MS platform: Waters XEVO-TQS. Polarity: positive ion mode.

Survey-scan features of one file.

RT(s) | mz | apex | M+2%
17 | 203.354 | 1.3e8 | -
17 | 203.226 | 1.3e8 | -
19 | 162.050 | 1.3e8 | -
19 | 161.986 | 1.3e8 | -
19 | 161.794 | 1.3e8 | -
19 | 104.159 | 1.3e8 | -
19 | 104.095 | 1.3e8 | -
19 | 104.031 | 1.3e8 | -
19 | 103.967 | 1.3e8 | -
19 | 103.903 | 1.3e8 | -
19 | 103.839 | 1.3e8 | -
19 | 103.775 | 1.3e8 | -
19 | 103.711 | 1.3e8 | -
19 | 103.647 | 1.3e8 | -
19 | 103.583 | 1.3e8 | -
19 | 104.223 | 1.3e8 | -
19 | 104.479 | 1.3e8 | -
19 | 104.415 | 1.3e8 | -
19 | 104.351 | 1.3e8 | -
19 | 104.287 | 1.3e8 | -
19 | 118.440 | 1.3e8 | -
19 | 118.376 | 1.3e8 | -
19 | 118.312 | 1.3e8 | -
19 | 118.248 | 1.3e8 | -
19 | 122.282 | 1.3e8 | -
19 | 118.184 | 1.3e8 | -
19 | 117.736 | 1.3e8 | -
19 | 117.671 | 1.3e8 | -
19 | 117.607 | 1.3e8 | -
19 | 118.120 | 1.3e8 | -
19 | 118.056 | 1.3e8 | -
19 | 117.992 | 1.3e8 | -
19 | 117.928 | 1.3e8 | -
19 | 117.864 | 1.3e8 | -
19 | 117.800 | 1.3e8 | -
21 | 121.898 | 1.3e8 | -
21 | 121.834 | 1.3e8 | -
21 | 121.962 | 1.3e8 | -
21 | 122.090 | 1.3e8 | -
21 | 122.154 | 1.3e8 | -
21 | 122.218 | 1.3e8 | -
21 | 122.026 | 1.3e8 | -
30 | 137.075 | 1.3e8 | -
30 | 137.139 | 1.3e8 | -
30 | 137.204 | 1.3e8 | -
30 | 137.268 | 1.3e8 | -
30 | 136.691 | 1.3e8 | -
30 | 136.755 | 1.3e8 | -
30 | 136.819 | 1.3e8 | -
30 | 136.883 | 1.3e8 | -
30 | 136.947 | 1.3e8 | -
30 | 137.011 | 1.3e8 | -
36 | 123.179 | 1.3e8 | -
36 | 123.243 | 1.3e8 | -
36 | 123.307 | 1.3e8 | -
36 | 123.371 | 1.3e8 | -
36 | 123.435 | 1.3e8 | -
36 | 123.499 | 1.3e8 | -
36 | 122.603 | 1.3e8 | -
36 | 122.667 | 1.3e8 | -
36 | 122.731 | 1.3e8 | -
36 | 122.795 | 1.3e8 | -
36 | 122.987 | 1.3e8 | -
36 | 123.051 | 1.3e8 | -
36 | 123.115 | 1.3e8 | -
36 | 122.923 | 1.3e8 | -
36 | 122.859 | 1.3e8 | -
38 | 122.539 | 1.3e8 | -
321 | 144.632 | 1.3e8 | -
321 | 144.952 | 1.3e8 | -
323 | 144.696 | 1.3e8 | -
323 | 145.016 | 1.3e8 | -
323 | 144.824 | 1.3e8 | -
323 | 145.144 | 1.3e8 | -
325 | 144.568 | 1.3e8 | -
327 | 145.272 | 1.3e8 | -
329 | 144.504 | 1.3e8 | -
337 | 228.455 | 1.3e8 | -
337 | 228.391 | 1.3e8 | -
337 | 228.327 | 1.3e8 | -
337 | 228.263 | 1.3e8 | -
337 | 228.199 | 1.3e8 | -
337 | 228.135 | 1.3e8 | -
337 | 228.071 | 1.3e8 | -
337 | 228.007 | 1.3e8 | -
337 | 227.943 | 1.3e8 | -
346 | 144.952 | 1.3e8 | -
350 | 144.696 | 1.3e8 | -
350 | 145.080 | 1.3e8 | -
350 | 144.888 | 1.3e8 | -
352 | 144.760 | 1.3e8 | -
352 | 144.632 | 1.3e8 | -
352 | 144.568 | 1.3e8 | -
352 | 145.016 | 1.3e8 | -
352 | 145.144 | 1.3e8 | -
352 | 145.272 | 1.3e8 | -
352 | 144.824 | 1.3e8 | -
352 | 145.208 | 1.3e8 | -
354 | 144.504 | 1.3e8 | -
370 | 144.760 | 1.3e8 | -
370 | 144.952 | 1.3e8 | -
370 | 144.824 | 1.3e8 | -
370 | 145.144 | 1.3e8 | -
372 | 415.485 | 1.3e8 | -
372 | 415.293 | 1.3e8 | -
372 | 414.973 | 1.3e8 | -
372 | 414.909 | 1.3e8 | -
372 | 414.781 | 1.3e8 | -
372 | 144.696 | 1.3e8 | -
372 | 145.016 | 1.3e8 | -
374 | 415.229 | 1.3e8 | -
374 | 415.165 | 1.3e8 | -
374 | 144.568 | 1.3e8 | -
374 | 144.632 | 1.3e8 | -
374 | 145.080 | 1.3e8 | -
374 | 146.873 | 1.3e8 | -
374 | 145.272 | 1.3e8 | -
374 | 144.504 | 1.3e8 | -
374 | 145.208 | 1.3e8 | -
374 | 146.681 | 1.3e8 | -
374 | 146.745 | 1.3e8 | -
378 | 787.897 | 1.3e8 | -
378 | 788.793 | 1.3e8 | -
378 | 788.985 | 1.3e8 | -
378 | 789.049 | 1.3e8 | -
378 | 789.241 | 1.3e8 | -
378 | 789.305 | 1.3e8 | -
378 | 743.916 | 1.3e8 | -
378 | 743.852 | 1.3e8 | -
378 | 745.517 | 1.3e8 | -
378 | 745.453 | 1.3e8 | -
378 | 745.389 | 1.3e8 | -
378 | 745.325 | 1.3e8 | -
378 | 745.261 | 1.3e8 | -
378 | 745.197 | 1.3e8 | -
378 | 745.133 | 1.3e8 | -
378 | 745.069 | 1.3e8 | -
378 | 745.005 | 1.3e8 | -
378 | 744.941 | 1.3e8 | -
378 | 744.877 | 1.3e8 | -
378 | 744.813 | 1.3e8 | -
378 | 744.749 | 1.3e8 | -
378 | 744.685 | 1.3e8 | -
378 | 744.621 | 1.3e8 | -
378 | 701.472 | 1.3e8 | -
378 | 701.408 | 1.3e8 | -
378 | 701.344 | 1.3e8 | -
378 | 701.280 | 1.3e8 | -
378 | 701.216 | 1.3e8 | -
378 | 701.152 | 1.3e8 | -
378 | 701.088 | 1.3e8 | -
378 | 701.024 | 1.3e8 | -
378 | 700.960 | 1.3e8 | -
378 | 700.896 | 1.3e8 | -
378 | 700.832 | 1.3e8 | -
378 | 700.768 | 1.3e8 | -
378 | 700.704 | 1.3e8 | -
378 | 700.640 | 1.3e8 | -
378 | 700.576 | 1.3e8 | -
378 | 700.512 | 1.3e8 | -
378 | 700.384 | 1.3e8 | -
378 | 700.319 | 1.3e8 | -
378 | 700.255 | 1.3e8 | -
378 | 700.191 | 1.3e8 | -
378 | 700.127 | 1.3e8 | -
378 | 700.063 | 1.3e8 | -
378 | 699.999 | 1.3e8 | -
378 | 699.935 | 1.3e8 | -
378 | 699.871 | 1.3e8 | -
378 | 699.807 | 1.3e8 | -
378 | 701.536 | 1.3e8 | -
378 | 568.182 | 1.3e8 | -
378 | 568.118 | 1.3e8 | -
378 | 568.054 | 1.3e8 | -
378 | 567.990 | 1.3e8 | -
378 | 567.926 | 1.3e8 | -
378 | 568.246 | 1.3e8 | -
378 | 447.498 | 1.3e8 | -
378 | 568.310 | 1.3e8 | -
378 | 655.762 | 1.3e8 | -
378 | 655.826 | 1.3e8 | -
378 | 657.362 | 1.3e8 | -
378 | 657.298 | 1.3e8 | -
378 | 657.234 | 1.3e8 | -
378 | 657.170 | 1.3e8 | -
378 | 657.106 | 1.3e8 | -
378 | 657.042 | 1.3e8 | -
378 | 656.978 | 1.3e8 | -
378 | 656.914 | 1.3e8 | -
378 | 656.850 | 1.3e8 | -
378 | 656.402 | 1.3e8 | -
378 | 656.338 | 1.3e8 | -
378 | 656.274 | 1.3e8 | -
378 | 656.210 | 1.3e8 | -
378 | 656.146 | 1.3e8 | -
378 | 656.082 | 1.3e8 | -
378 | 656.018 | 1.3e8 | -
378 | 655.954 | 1.3e8 | -
378 | 655.890 | 1.3e8 | -
378 | 612.612 | 1.3e8 | -
